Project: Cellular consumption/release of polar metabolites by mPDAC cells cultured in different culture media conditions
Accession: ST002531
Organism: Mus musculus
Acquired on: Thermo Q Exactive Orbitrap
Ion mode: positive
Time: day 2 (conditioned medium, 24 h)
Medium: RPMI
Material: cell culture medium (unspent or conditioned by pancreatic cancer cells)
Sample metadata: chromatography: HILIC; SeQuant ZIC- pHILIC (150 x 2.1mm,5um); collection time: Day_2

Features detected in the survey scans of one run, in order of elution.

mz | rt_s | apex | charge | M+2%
81.206 | 370 | 9.9e4 | - | -
87.603 | 370 | 9.3e4 | - | -
75.486 | 370 | 8.1e4 | - | -
371.238 | 371 | 4.9e5 | - | -
662.498 | 371 | 2.0e5 | - | -
294.445 | 371 | 1.7e5 | - | -
256.784 | 371 | 1.6e5 | - | -
586.858 | 371 | 1.6e5 | - | -
201.087 | 371 | 1.6e5 | - | -
240.171 | 371 | 1.6e5 | - | -
506.435 | 371 | 1.4e5 | - | -
107.608 | 371 | 1.3e5 | - | -
541.363 | 371 | 1.2e5 | - | -
88.810 | 371 | 1.1e5 | - | -
193.571 | 371 | 1.0e5 | - | -
176.483 | 371 | 1.0e5 | - | -
214.181 | 371 | 9.0e4 | - | -
74.216 | 371 | 7.4e4 | - | -
132.062 | 372 | 4.7e5 | - | -
155.091 | 372 | 2.5e5 | - | -
444.271 | 372 | 2.2e5 | - | -
824.701 | 372 | 2.0e5 | - | -
202.108 | 372 | 1.1e5 | - | -
74.222 | 372 | 8.6e4 | - | -
132.120 | 373 | 6.0e5 | - | -
132.081 | 373 | 5.9e5 | - | -
210.080 | 373 | 2.8e5 | - | -
522.380 | 373 | 2.0e5 | - | -
128.071 | 373 | 1.5e5 | - | -
115.059 | 373 | 1.5e5 | - | -
128.709 | 373 | 1.4e5 | - | -
115.123 | 373 | 1.3e5 | - | -
205.905 | 373 | 1.3e5 | - | -
86.100 | 373 | 1.0e5 | - | -
93.019 | 373 | 9.9e4 | - | -
132.123 | 375 | 6.3e5 | - | -
237.137 | 375 | 5.9e5 | - | -
152.074 | 375 | 1.8e5 | - | -
164.092 | 375 | 1.7e5 | - | -
211.130 | 375 | 1.4e5 | - | -
129.102 | 375 | 1.2e5 | - | -
189.149 | 375 | 1.0e5 | - | -
303.149 | 375 | 9.7e4 | - | -
242.078 | 375 | 8.9e4 | - | -
132.142 | 376 | 3.6e5 | - | -
313.176 | 376 | 2.7e5 | - | -
155.107 | 376 | 1.3e5 | - | -
246.243 | 376 | 1.2e5 | - | -
210.113 | 376 | 1.1e5 | - | -
170.081 | 376 | 1.1e5 | - | -
383.218 | 376 | 9.6e4 | - | -
174.088 | 376 | 8.8e4 | - | -
231.124 | 376 | 8.2e4 | - | -
174.149 | 376 | 8.1e4 | - | -
328.140 | 377 | 1.1e5 | - | -
190.050 | 377 | 1.1e5 | - | -
416.216 | 377 | 1.1e5 | - | -
258.134 | 377 | 8.6e4 | - | -
423.998 | 377 | 7.5e4 | - | -
103.956 | 377 | 6.6e4 | - | -
191.104 | 378 | 1.7e5 | - | -
361.082 | 378 | 1.6e5 | - | -
145.098 | 378 | 1.4e5 | - | -
342.203 | 378 | 1.2e5 | - | -
147.081 | 378 | 9.3e4 | - | -
208.128 | 378 | 8.9e4 | - | -
216.099 | 378 | 8.7e4 | - | -
322.911 | 379 | 1.1e5 | - | -
76.076 | 379 | 1.1e5 | - | -
224.125 | 379 | 1.0e5 | - | -
162.106 | 380 | 1.3e5 | - | -
219.134 | 380 | 6.1e4 | - | -
289.119 | 382 | 3.4e5 | - | -
148.994 | 382 | 1.0e5 | - | -
186.160 | 382 | 6.8e4 | - | -
227.087 | 382 | 6.6e4 | - | -
135.115 | 382 | 6.6e4 | - | -
311.314 | 383 | 5.3e4 | - | -
117.102 | 384 | 1.4e5 | - | -
129.076 | 384 | 1.3e5 | - | -
238.200 | 384 | 9.0e4 | - | -
256.177 | 384 | 6.9e4 | - | -
174.113 | 384 | 6.9e4 | - | -
168.066 | 384 | 6.1e4 | - | -
224.288 | 384 | 4.8e4 | - | -
330.203 | 385 | 5.2e4 | - | -
280.155 | 385 | 4.5e4 | - | -
192.945 | 386 | 8.8e4 | - | -
167.101 | 386 | 8.8e4 | - | -
553.852 | 386 | 7.6e4 | - | -
500.891 | 386 | 5.0e4 | - | -
150.067 | 388 | 2.6e5 | - | -
176.093 | 388 | 2.3e5 | - | -
166.090 | 388 | 2.3e5 | - | -
130.061 | 388 | 7.5e4 | - | -
131.118 | 388 | 6.1e4 | - | -
213.154 | 389 | 2.8e5 | - | -
148.118 | 389 | 1.2e5 | - | -
200.128 | 389 | 8.4e4 | - | -
132.141 | 390 | 2.9e5 | - | -
277.200 | 390 | 2.4e5 | - | -
173.137 | 390 | 1.9e5 | - | -
441.388 | 390 | 9.8e4 | - | -
89.071 | 390 | 8.5e4 | - | -
162.076 | 391 | 5.6e5 | - | -
130.087 | 391 | 2.0e5 | - | -
198.113 | 391 | 1.6e5 | - | -
214.130 | 391 | 1.4e5 | - | -
256.783 | 391 | 1.3e5 | - | -
213.160 | 391 | 8.5e4 | - | -
159.536 | 392 | 3.4e5 | - | -
232.140 | 392 | 2.9e5 | - | -
261.043 | 392 | 1.7e5 | - | -
261.034 | 392 | 1.6e5 | - | -
85.201 | 392 | 1.1e5 | - | -
119.962 | 392 | 1.1e5 | - | -
189.124 | 392 | 1.0e5 | - | -
159.530 | 394 | 2.6e5 | - | -
185.129 | 394 | 2.1e5 | - | -
263.197 | 394 | 2.1e5 | - | -
290.270 | 394 | 1.9e5 | - | -
91.113 | 394 | 1.9e5 | - | -
824.702 | 394 | 1.7e5 | - | -
384.582 | 394 | 1.4e5 | - | -
271.362 | 394 | 1.3e5 | - | -
188.445 | 394 | 1.2e5 | - | -
232.648 | 394 | 1.2e5 | - | -
199.144 | 394 | 1.0e5 | - | -
83.753 | 394 | 8.3e4 | - | -
74.198 | 394 | 7.8e4 | - | -
159.533 | 395 | 4.0e5 | - | -
143.082 | 395 | 2.1e5 | - | -
522.380 | 395 | 2.0e5 | - | -
753.790 | 395 | 1.9e5 | - | -
128.709 | 395 | 1.7e5 | - | -
325.179 | 395 | 1.7e5 | - | -
112.087 | 395 | 1.6e5 | - | -
264.962 | 395 | 1.4e5 | - | -
287.220 | 395 | 1.3e5 | - | -
360.173 | 395 | 1.3e5 | - | -
115.618 | 395 | 1.2e5 | - | -
93.019 | 395 | 1.1e5 | - | -
90.042 | 395 | 1.1e5 | - | -
784.878 | 395 | 1.1e5 | - | -
94.340 | 395 | 9.8e4 | - | -
90.458 | 395 | 9.8e4 | - | -
106.000 | 395 | 9.5e4 | - | -
74.215 | 395 | 8.1e4 | - | -
199.181 | 396 | 4.4e5 | - | -
424.078 | 396 | 3.5e5 | - | -
159.592 | 396 | 2.2e5 | - | -
315.159 | 396 | 2.1e5 | - | -
221.093 | 396 | 1.9e5 | - | -
294.445 | 396 | 1.9e5 | - | -
469.808 | 396 | 1.8e5 | - | -
464.215 | 396 | 1.7e5 | - | -
350.415 | 396 | 1.7e5 | - | -
245.196 | 396 | 1.7e5 | - | -
75.032 | 396 | 1.7e5 | - | -
188.478 | 396 | 1.6e5 | - | -
216.327 | 396 | 1.5e5 | - | -
162.562 | 396 | 1.5e5 | - | -
98.002 | 396 | 1.5e5 | - | -
437.018 | 396 | 1.4e5 | - | -
94.785 | 396 | 1.4e5 | - | -
79.115 | 396 | 1.4e5 | - | -
86.420 | 396 | 1.3e5 | - | -
224.305 | 396 | 1.3e5 | - | -
104.427 | 396 | 1.2e5 | - | -
130.864 | 396 | 1.2e5 | - | -
170.118 | 396 | 1.2e5 | - | -
541.366 | 396 | 1.1e5 | - | -
205.905 | 396 | 1.1e5 | - | -
85.261 | 396 | 1.1e5 | - | -
102.889 | 396 | 1.1e5 | - | -
903.643 | 396 | 1.0e5 | - | -
81.562 | 396 | 9.9e4 | - | -
75.805 | 396 | 9.7e4 | - | -
79.804 | 396 | 9.6e4 | - | -
74.236 | 396 | 9.5e4 | - | -
111.505 | 396 | 9.3e4 | - | -
241.155 | 397 | 6.6e5 | - | -
237.197 | 397 | 4.7e5 | - | -
400.245 | 397 | 4.3e5 | - | -
425.302 | 397 | 4.3e5 | - | -
176.066 | 397 | 3.8e5 | - | -
638.135 | 397 | 3.7e5 | - | -
244.191 | 397 | 3.3e5 | - | -
384.323 | 397 | 3.3e5 | - | -
274.275 | 397 | 3.0e5 | - | -
168.139 | 397 | 2.7e5 | - | -
662.500 | 397 | 2.6e5 | - | -
440.385 | 397 | 2.6e5 | - | -
229.200 | 397 | 2.5e5 | - | -
213.094 | 397 | 2.5e5 | - | -
329.143 | 397 | 2.5e5 | - | -
186.169 | 397 | 2.4e5 | - | -
438.380 | 397 | 2.3e5 | - | -
553.893 | 397 | 2.1e5 | - | -
514.313 | 397 | 1.8e5 | - | -
250.890 | 397 | 1.8e5 | - | -
392.288 | 397 | 1.7e5 | - | -
92.482 | 397 | 1.6e5 | - | -
109.809 | 397 | 1.5e5 | - | -
172.097 | 397 | 1.5e5 | - | -
158.611 | 397 | 1.3e5 | - | -
261.161 | 397 | 1.3e5 | - | -
74.852 | 397 | 1.3e5 | - | -
211.764 | 397 | 1.3e5 | - | -
352.322 | 397 | 1.2e5 | - | -
98.820 | 397 | 1.1e5 | - | -
320.608 | 397 | 1.1e5 | - | -
87.603 | 397 | 1.1e5 | - | -
103.912 | 397 | 9.4e4 | - | -
72.399 | 397 | 8.1e4 | - | -
132.084 | 398 | 6.1e5 | - | -
132.063 | 398 | 5.2e5 | - | -
314.107 | 398 | 3.6e5 | - | -
331.223 | 398 | 2.7e5 | - | -
272.135 | 398 | 2.6e5 | - | -
310.311 | 398 | 2.4e5 | - | -
123.104 | 398 | 1.7e5 | - | -
359.291 | 398 | 1.7e5 | - | -
341.047 | 398 | 1.7e5 | - | -
245.186 | 398 | 1.5e5 | - | -
271.410 | 398 | 1.4e5 | - | -
168.776 | 398 | 1.4e5 | - | -
506.438 | 398 | 1.3e5 | - | -
132.080 | 399 | 5.3e5 | - | -
344.194 | 399 | 2.5e5 | - | -
523.467 | 399 | 2.3e5 | - | -
865.304 | 399 | 2.1e5 | - | -
159.473 | 399 | 1.9e5 | - | -
424.000 | 399 | 1.7e5 | - | -
350.421 | 399 | 1.6e5 | - | -
184.731 | 399 | 1.5e5 | - | -
216.059 | 399 | 1.4e5 | - | -
303.228 | 399 | 1.3e5 | - | -
197.556 | 399 | 1.3e5 | - | -
192.272 | 399 | 1.3e5 | - | -
98.952 | 399 | 1.2e5 | - | -
99.431 | 399 | 1.2e5 | - | -
89.217 | 399 | 9.5e4 | - | -
214.100 | 401 | 3.4e5 | - | -
150.113 | 401 | 2.1e5 | - | -
132.129 | 401 | 2.1e5 | - | -
132.067 | 401 | 1.8e5 | - | -
314.116 | 401 | 1.7e5 | - | -
89.071 | 401 | 1.5e5 | - | -
662.515 | 401 | 1.4e5 | - | -
152.074 | 401 | 1.4e5 | - | -
753.778 | 401 | 1.4e5 | - | -
334.094 | 401 | 1.3e5 | - | -
108.151 | 401 | 1.1e5 | - | -
82.647 | 401 | 9.3e4 | - | -
264.160 | 401 | 9.1e4 | - | -
74.233 | 401 | 8.8e4 | - | -
140.037 | 402 | 6.8e5 | - | -
405.175 | 402 | 3.8e5 | - | -
376.140 | 402 | 3.7e5 | - | -
159.089 | 402 | 3.1e5 | - | -
149.337 | 402 | 1.1e5 | - | -
85.197 | 402 | 9.1e4 | - | -
272.080 | 403 | 5.4e5 | - | -
159.535 | 403 | 2.9e5 | - | -
261.145 | 403 | 1.7e5 | - | -
294.061 | 403 | 1.6e5 | - | -
115.980 | 403 | 1.1e5 | - | -
350.411 | 403 | 8.3e4 | - | -
74.219 | 403 | 8.2e4 | - | -
74.218 | 403 | 6.6e4 | - | -
311.033 | 404 | 4.9e5 | - | -
291.071 | 404 | 2.8e5 | - | -
182.061 | 404 | 2.4e5 | - | -
377.050 | 404 | 1.8e5 | - | -
139.018 | 404 | 1.4e5 | - | -
188.466 | 404 | 1.2e5 | - | -
201.160 | 404 | 1.0e5 | - | -
208.128 | 404 | 9.4e4 | - | -
312.404 | 404 | 8.6e4 | - | -
296.062 | 405 | 4.2e5 | - | -
260.163 | 405 | 3.9e5 | - | -
335.049 | 405 | 1.9e5 | - | -
553.859 | 405 | 1.7e5 | - | -
295.105 | 405 | 1.5e5 | - | -
158.093 | 405 | 1.3e5 | - | -
416.216 | 405 | 1.0e5 | - | -
271.391 | 405 | 9.3e4 | - | -
206.233 | 405 | 8.3e4 | - | -
419.316 | 405 | 8.2e4 | - | -
221.038 | 405 | 8.0e4 | - | -
264.167 | 407 | 2.5e5 | - | -
117.186 | 407 | 1.7e5 | - | -
90.066 | 407 | 1.5e5 | - | -
155.107 | 407 | 1.2e5 | - | -
356.372 | 407 | 1.0e5 | - | -
224.290 | 407 | 1.0e5 | - | -
194.049 | 407 | 8.5e4 | - | -
330.203 | 407 | 8.3e4 | - | -
150.050 | 408 | 3.5e5 | - | -
361.147 | 408 | 2.7e5 | - | -
173.137 | 408 | 1.6e5 | - | -
262.144 | 408 | 1.6e5 | - | -
213.124 | 408 | 1.3e5 | - | -
114.055 | 408 | 8.5e4 | - | -
75.805 | 408 | 5.6e4 | - | -
150.067 | 409 | 6.0e5 | - | -
477.167 | 409 | 2.8e5 | - | -
388.191 | 409 | 2.7e5 | - | -
150.035 | 409 | 2.4e5 | - | -
74.024 | 409 | 1.9e5 | - | -
150.081 | 409 | 1.8e5 | - | -
159.477 | 409 | 1.3e5 | - | -
316.191 | 409 | 8.6e4 | - | -
162.562 | 409 | 8.3e4 | - | -
152.945 | 409 | 7.0e4 | - | -
179.950 | 409 | 6.7e4 | - | -
422.128 | 410 | 3.6e5 | - | -
171.942 | 410 | 1.6e5 | - | -
638.154 | 410 | 1.6e5 | - | -
283.123 | 410 | 1.4e5 | - | -
206.095 | 410 | 1.3e5 | - | -
160.076 | 410 | 1.1e5 | - | -
234.134 | 410 | 9.8e4 | - | -
250.988 | 410 | 8.4e4 | - | -
138.049 | 411 | 2.5e5 | - | -
150.072 | 411 | 2.1e5 | - | -
118.065 | 411 | 1.3e5 | - | -
192.274 | 411 | 8.6e4 | - | -
150.099 | 411 | 7.3e4 | - | -
191.085 | 413 | 4.3e5 | - | -
194.023 | 413 | 2.4e5 | - | -
487.394 | 413 | 1.4e5 | - | -
143.074 | 413 | 1.1e5 | - | -
392.288 | 413 | 1.1e5 | - | -
190.078 | 413 | 9.4e4 | - | -
352.322 | 413 | 8.3e4 | - | -
212.150 | 413 | 7.7e4 | - | -
115.618 | 413 | 6.6e4 | - | -
119.328 | 413 | 6.6e4 | - | -
74.539 | 413 | 6.2e4 | - | -
282.120 | 414 | 3.5e5 | - | -
206.115 | 414 | 2.0e5 | - | -
102.055 | 414 | 1.6e5 | - | -
205.108 | 414 | 1.2e5 | - | -
227.080 | 414 | 1.2e5 | - | -
680.480 | 414 | 1.2e5 | - | -
212.128 | 414 | 1.1e5 | - | -
164.067 | 414 | 9.6e4 | - | -
106.049 | 414 | 9.2e4 | - | -
200.128 | 414 | 7.9e4 | - | -
89.079 | 414 | 7.6e4 | - | -
74.226 | 414 | 7.5e4 | - | -
85.213 | 414 | 7.4e4 | - | -
90.037 | 414 | 7.0e4 | - | -
232.191 | 414 | 6.9e4 | - | -
82.048 | 414 | 6.1e4 | - | -
205.905 | 414 | 6.0e4 | - | -
109.253 | 414 | 5.6e4 | - | -
74.244 | 414 | 5.1e4 | - | -
146.060 | 415 | 5.6e5 | 1 | -
249.062 | 415 | 2.0e5 | - | -
638.138 | 415 | 1.7e5 | - | -
228.036 | 415 | 1.7e5 | - | -
662.514 | 415 | 1.0e5 | - | -
157.072 | 415 | 8.8e4 | - | -
394.353 | 415 | 8.3e4 | - | -
238.200 | 415 | 7.5e4 | - | -
87.027 | 415 | 7.1e4 | - | -
500.892 | 415 | 6.8e4 | - | -
87.603 | 415 | 5.3e4 | - | -
85.231 | 415 | 5.3e4 | - | -
151.056 | 416 | 4.2e5 | - | -
144.081 | 416 | 3.7e5 | 1 | -
216.135 | 416 | 2.6e5 | - | -
170.061 | 416 | 2.4e5 | - | -
279.102 | 416 | 1.4e5 | - | -
553.894 | 416 | 1.3e5 | - | -
203.103 | 416 | 8.3e4 | - | -
154.072 | 416 | 6.9e4 | - | -
109.809 | 416 | 6.8e4 | - | -
88.810 | 416 | 5.0e4 | - | -
199.108 | 417 | 2.1e5 | - | -
150.085 | 417 | 1.7e5 | - | -
134.031 | 417 | 1.3e5 | - | -
130.066 | 417 | 1.2e5 | - | -
416.186 | 417 | 1.1e5 | - | -
174.113 | 417 | 8.3e4 | - | -
162.113 | 417 | 8.2e4 | - | -
138.039 | 417 | 7.8e4 | - | -
648.463 | 417 | 6.9e4 | - | -
214.181 | 417 | 6.4e4 | - | -
85.206 | 417 | 5.2e4 | - | -
159.092 | 419 | 4.3e5 | - | -
198.088 | 419 | 1.5e5 | - | -
247.181 | 419 | 9.6e4 | - | -
172.111 | 419 | 8.2e4 | - | -
522.873 | 419 | 6.9e4 | - | -
117.058 | 419 | 6.7e4 | - | -
146.082 | 420 | 1.6e5 | - | -
